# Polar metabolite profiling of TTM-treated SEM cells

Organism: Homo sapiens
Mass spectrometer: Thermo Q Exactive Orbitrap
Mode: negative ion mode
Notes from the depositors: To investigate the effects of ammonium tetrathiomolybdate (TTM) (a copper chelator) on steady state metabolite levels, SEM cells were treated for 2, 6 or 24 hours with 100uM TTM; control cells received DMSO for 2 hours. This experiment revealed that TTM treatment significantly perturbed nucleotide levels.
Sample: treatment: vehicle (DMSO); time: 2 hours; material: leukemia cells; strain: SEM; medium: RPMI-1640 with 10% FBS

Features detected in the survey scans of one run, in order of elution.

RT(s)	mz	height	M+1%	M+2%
172	178.051	1.0e6	-	-
172	265.046	3.2e5	-	-
172	366.970	2.6e5	-	-
172	167.057	1.9e5	-	-
174	350.045	1.3e6	19	-
174	127.040	6.3e5	-	-
174	267.050	4.0e5	-	-
174	237.040	3.4e5	-	-
174	324.072	2.6e5	-	-
174	135.002	2.3e5	-	-
174	280.046	2.3e5	-	-
175	189.040	1.5e6	-	-
175	212.056	7.8e5	-	-
175	222.040	7.5e5	-	-
175	224.056	5.4e5	-	-
175	126.019	5.4e5	-	-
175	210.077	5.1e5	-	-
175	328.013	3.4e5	-	-
175	197.045	3.0e5	-	-
175	284.077	2.9e5	-	-
175	206.046	2.7e5	-	-
175	336.029	2.5e5	-	-
175	200.028	2.1e5	-	-
175	345.082	2.0e5	-	-
176	118.004	3.5e5	-	-
176	148.988	3.0e5	-	-
176	257.066	2.9e5	-	-
176	208.061	2.7e5	-	-
176	173.045	2.7e5	-	-
176	134.061	2.6e5	-	-
176	209.056	2.6e5	-	-
176	250.035	2.5e5	-	-
176	355.067	2.4e5	-	-
176	268.046	2.1e5	-	-
176	186.113	2.0e5	-	-
177	198.040	1.1e6	-	-
177	196.061	1.1e6	-	-
177	139.051	7.0e5	-	-
177	151.040	5.1e5	-	-
177	181.050	4.9e5	-	-
177	128.035	4.6e5	-	-
177	166.022	2.9e5	-	-
177	150.019	2.7e5	-	-
177	74.025	2.0e5	-	-
178	259.045	1.6e6	14	-
178	287.040	1.6e6	-	-
178	226.035	1.5e6	-	-
178	210.040	1.2e6	-	-
178	213.040	1.1e6	-	-
178	253.035	5.3e5	-	-
178	359.062	4.8e5	-	-
178	110.024	4.1e5	-	-
178	289.056	4.1e5	-	-
178	311.040	3.7e5	-	-
178	307.988	3.5e5	-	-
178	269.030	3.3e5	-	-
178	269.066	3.1e5	-	-
178	325.056	2.8e5	-	-
178	238.072	2.5e5	-	-
178	331.067	2.5e5	-	-
178	308.980	2.2e5	-	-
178	341.051	2.1e5	-	-
178	310.056	2.0e5	-	-
179	462.898	9.6e5	20	-
179	202.035	9.3e5	-	-
179	137.024	8.7e5	-	-
179	139.040	8.3e5	-	-
179	329.051	7.2e5	-	-
179	347.098	4.4e5	-	-
179	370.929	2.6e5	-	-
181	480.890	5.7e5	-	-
181	315.072	4.0e5	-	-
181	199.982	2.0e5	-	-
182	142.051	7.6e5	-	-
182	273.061	7.6e5	-	-
182	122.995	6.1e5	-	-
182	297.061	5.9e5	-	-
182	285.025	2.7e5	-	-
182	342.083	2.2e5	-	-
182	492.876	2.1e5	-	-
183	461.907	2.1e6	-	-
183	151.963	1.4e6	-	-
183	317.051	5.0e5	-	-
183	123.020	4.9e5	-	-
183	343.067	4.4e5	-	-
183	363.108	4.4e5	-	-
183	365.044	3.7e5	-	-
183	258.061	3.0e5	-	-
183	296.077	2.9e5	-	-
183	177.996	2.5e5	-	-
183	233.066	2.4e5	-	-
184	152.971	2.1e6	-	-
184	243.050	1.1e6	-	-
184	124.040	8.6e5	-	-
184	271.045	7.6e5	-	-
184	319.969	6.1e5	-	-
184	282.061	5.2e5	-	-
184	283.045	5.0e5	-	-
184	458.942	5.0e5	-	-
184	211.061	3.8e5	-	-
184	203.056	3.1e5	-	-
184	187.061	2.9e5	-	-
184	195.066	2.5e5	-	-
184	123.045	2.2e5	-	-
184	288.044	2.2e5	-	-
184	131.035	2.2e5	-	-
184	151.993	1.9e5	-	-
185	275.040	2.4e6	-	-
185	151.051	2.1e6	-	-
185	183.029	1.3e6	-	-
185	228.051	1.3e6	-	-
185	260.922	9.8e5	-	-
185	197.056	8.1e5	-	-
185	167.035	6.2e5	-	-
185	285.061	5.9e5	-	-
185	414.919	5.3e5	-	-
185	469.055	5.2e5	-	-
185	247.045	4.6e5	-	-
185	266.066	3.1e5	-	-
185	310.002	3.0e5	-	-
185	264.051	2.5e5	-	-
185	251.019	2.5e5	-	-
186	168.030	2.0e6	11	-
186	392.985	1.8e6	19	13
186	551.017	1.0e6	-	-
186	413.029	6.2e5	-	-
186	216.933	5.5e5	-	-
186	179.988	5.2e5	-	-
186	256.046	2.7e5	-	-
186	908.834	2.6e5	-	-
186	327.072	2.4e5	-	-
186	300.072	2.3e5	-	-
186	340.067	2.3e5	-	-
186	180.066	2.3e5	-	-
186	117.055	2.0e5	-	-
187	143.035	3.9e5	-	-
187	109.029	2.6e5	-	-
187	306.055	2.6e5	-	-
187	118.030	2.4e5	-	-
187	115.003	2.0e5	-	-
189	124.991	2.8e6	-	-
189	147.030	1.7e6	-	-
189	167.994	1.2e6	-	-
189	231.050	1.1e6	-	-
189	171.030	9.8e5	-	-
189	234.061	6.5e5	-	-
189	183.077	6.0e5	-	-
189	73.029	4.1e5	-	-
189	181.061	3.5e5	-	-
189	157.050	2.6e5	-	-
189	169.050	2.6e5	-	-
190	135.986	2.1e6	-	-
190	170.009	5.2e5	-	-
191	158.046	3.2e5	-	-
191	96.009	2.2e5	-	-
192	99.009	4.2e5	-	-
192	101.024	4.0e5	-	-
192	161.009	3.4e5	-	-
192	381.059	3.0e5	-	-
192	165.055	3.0e5	-	-
193	107.061	1.3e6	-	-
193	135.030	5.4e5	-	-
193	274.984	5.3e5	-	-
193	400.948	4.8e5	-	-
193	139.981	4.5e5	-	-
193	552.934	4.0e5	-	-
193	245.030	3.8e5	-	-
193	264.072	2.6e5	-	-
193	71.014	2.6e5	-	-
193	311.168	2.3e5	-	-
193	124.059	2.1e5	-	-
194	165.030	7.6e5	-	-
194	185.045	6.4e5	-	-
194	149.993	3.7e5	-	-
194	427.177	3.4e5	-	-
196	886.855	7.1e5	-	-
196	412.955	4.9e5	-	-
196	303.072	2.5e5	-	-
197	448.918	1.4e6	-	-
197	184.952	9.5e5	-	-
197	426.702	6.1e5	-	-
197	210.012	3.1e5	-	-
197	94.988	2.6e5	-	-
197	315.035	2.4e5	-	-
198	327.028	1.7e6	-	-
198	150.990	1.5e6	-	-
198	122.002	8.5e5	-	-
198	105.019	7.4e5	-	-
198	117.019	7.4e5	-	-
198	136.059	6.1e5	-	-
198	165.067	5.0e5	-	-
198	195.077	3.5e5	-	-
199	380.055	1.9e6	-	-
199	106.736	1.8e6	-	-
199	166.051	1.3e6	-	-
199	187.024	5.5e5	-	-
199	526.860	4.5e5	-	-
199	317.087	4.4e5	-	-
199	80.980	4.2e5	-	-
200	876.866	1.7e6	40	34
200	109.040	1.5e6	-	-
200	858.879	6.6e5	-	-
200	169.987	5.5e5	-	-
200	215.056	5.1e5	-	-
200	85.029	4.7e5	-	-
200	296.956	4.5e5	-	-
200	125.011	4.2e5	-	-
200	213.981	3.5e5	-	-
201	133.040	4.8e5	-	-
201	105.975	3.5e5	-	-
201	82.983	3.1e5	-	-
202	169.007	6.3e5	-	-
204	190.969	1.5e6	-	-
204	113.960	1.4e6	-	-
204	111.056	1.3e6	-	-
204	184.952	1.2e6	-	-
204	857.883	1.1e6	-	-
204	116.964	6.7e5	-	-
204	143.958	6.4e5	-	-
204	291.072	5.6e5	-	-
204	182.964	3.6e5	-	-
205	200.955	1.7e6	-	-
205	844.893	1.1e6	-	-
205	230.962	7.3e5	-	-
205	213.962	6.2e5	-	-
205	83.991	4.1e5	-	-
206	82.996	2.5e6	-	-
206	384.942	2.1e6	-	-
206	139.963	1.6e6	-	-
206	141.955	1.4e6	-	-
206	120.009	9.9e5	-	-
206	184.978	8.3e5	-	-
206	167.958	6.0e5	-	-
206	127.967	5.3e5	-	-
207	153.006	3.4e6	-	-
207	261.958	2.7e6	-	-
207	430.939	1.7e6	-	-
207	137.982	3.8e5	-	-
208	185.960	2.8e6	23	-
208	184.061	2.1e6	-	-
208	137.035	1.4e6	-	-
208	109.983	7.7e5	-	-
209	383.950	2.5e6	-	-
209	75.009	6.0e5	-	-
210	153.987	9.8e5	-	-
210	199.948	8.5e5	-	-
212	154.014	1.8e6	-	-
213	302.966	1.4e6	-	-
214	155.962	1.6e6	-	-
216	91.436	9.5e5	-	-
217	520.962	2.3e6	-	-
218	395.173	1.7e6	-	-
218	396.933	1.7e6	-	-
218	105.022	1.6e6	-	-
220	307.003	3.0e6	-	-
221	178.986	2.5e6	-	-
221	89.024	1.3e6	-	-
223	256.973	2.8e6	-	-
223	201.996	1.4e6	-	-
223	126.986	1.1e6	-	-
224	306.970	3.1e6	-	-
224	257.869	2.7e6	-	-
224	241.974	2.2e6	-	-
224	141.985	1.6e6	-	-
225	258.007	2.3e6	-	-
225	416.946	2.0e6	-	-
225	198.986	1.5e6	-	-
226	206.989	3.0e6	-	-
228	94.996	2.0e6	-	-
230	197.982	3.1e6	-	-
230	261.988	2.3e6	-	-
231	257.871	3.5e6	-	-
231	168.045	2.5e6	-	-
233	395.179	2.5e6	-	-
235	154.993	3.0e6	-	-
235	350.986	2.4e6	-	-
239	260.968	3.5e6	-	-
239	246.984	2.6e6	-	-
240	75.009	2.0e6	-	-
241	259.962	2.4e6	-	-
241	173.006	2.4e6	-	-
243	262.988	2.7e6	-	-
244	235.977	3.3e6	-	-
244	178.987	3.0e6	-	-
244	207.982	2.4e6	-	-
245	258.092	2.9e6	-	-
245	189.979	2.8e6	-	-
245	229.015	2.7e6	-	-
247	206.989	3.5e6	-	-
248	159.985	2.6e6	-	-
249	168.045	2.5e6	-	-
253	233.976	3.4e6	-	-
253	156.001	2.8e6	-	-
254	246.984	2.4e6	-	-
256	395.175	2.4e6	-	-
256	82.996	2.3e6	-	-
258	170.990	3.1e6	-	-
258	176.983	2.8e6	-	-
259	228.007	2.7e6	-	-
260	154.003	3.2e6	-	-
262	94.996	3.3e6	-	-
262	310.976	2.5e6	-	-
262	199.990	2.3e6	-	-
262	305.978	2.2e6	-	-
263	78.905	2.5e6	-	-
267	140.990	2.4e6	-	-
270	155.976	2.7e6	-	-
272	168.045	2.9e6	-	-
275	230.994	3.3e6	-	-
275	212.017	3.0e6	-	-
276	207.982	2.7e6	-	-
278	229.992	3.3e6	-	-
279	82.996	2.1e6	-	-
281	395.173	3.1e6	-	-
283	246.984	3.5e6	-	-
283	189.979	2.9e6	-	-
283	184.022	2.7e6	-	-
283	91.731	2.4e6	-	-
283	194.011	2.4e6	-	-
284	199.990	3.0e6	-	-
285	257.871	3.5e6	-	-
285	200.013	3.3e6	-	-
285	394.756	3.0e6	-	-
286	394.749	2.9e6	-	-
286	120.999	2.7e6	-	-
287	310.976	2.3e6	-	-
289	88.106	3.4e6	-	-
289	178.986	3.4e6	-	-
290	258.092	3.1e6	-	-
290	171.995	2.0e6	-	-
292	153.989	3.4e6	-	-
292	212.017	3.3e6	-	-
292	155.976	2.7e6	-	-
293	159.985	3.4e6	-	-
293	233.976	2.5e6	-	-
293	156.996	2.4e6	-	-
295	235.977	3.4e6	-	-
295	206.990	3.0e6	-	-
295	260.969	2.7e6	-	-
295	215.987	2.7e6	-	-
297	489.905	2.4e6	-	-
298	262.982	2.4e6	-	-
299	269.030	2.1e6	-	-
300	120.999	2.2e6	-	-
301	306.970	2.9e6	-	-
302	273.005	3.3e6	-	-
302	199.022	2.4e6	-	-
302	245.971	1.6e6	-	-
304	319.003	3.5e6	-	-
305	217.020	2.5e6	-	-
306	255.232	1.9e6	-	-
306	180.992	1.4e6	-	-
307	126.986	2.0e6	-	-
307	246.984	1.7e6	-	-
307	129.019	1.7e6	-	-
307	189.979	1.3e6	-	-
308	197.982	1.8e6	-	-
308	275.004	1.5e6	-	-
309	151.051	1.1e6	-	-
310	127.003	1.1e6	-	-
312	395.171	2.0e6	-	-
312	155.976	1.4e6	-	-
312	123.008	1.2e6	-	-
313	380.986	1.1e6	-	-
313	135.030	1.0e6	-	-
314	157.061	1.0e6	-	-
315	80.965	2.4e6	-	-
315	494.888	1.4e6	-	-
316	294.054	1.2e6	-	-
316	726.995	1.0e6	-	-
316	256.973	9.5e5	-	-
317	213.981	9.2e5	-	-
317	828.893	8.8e5	-	-
318	566.976	1.4e6	-	-
320	156.996	8.6e5	-	-
321	335.061	3.5e6	-	-
321	171.004	3.2e6	-	-
321	790.970	9.0e5	-	-
321	125.024	8.4e5	-	-
322	148.994	3.4e6	-	-
322	138.988	1.2e6	-	-
322	135.945	6.7e5	-	-
323	228.950	2.3e6	-	-
323	126.968	1.6e6	-	-
323	169.062	7.9e5	-	-
324	814.919	1.2e6	-	-
324	283.263	8.2e5	-	-
324	237.124	6.8e5	-	-
324	214.995	6.1e5	-	-
325	186.956	1.2e6	-	-
327	154.981	7.0e5	-	-
328	98.025	3.1e6	-	-
328	166.054	1.8e6	-	-
328	222.981	9.3e5	-	-
328	185.964	7.8e5	-	-
328	116.035	4.1e5	-	-
329	270.061	1.7e6	-	-
329	161.035	7.9e5	-	-
330	150.002	5.8e5	-	-
331	822.911	2.5e6	-	-
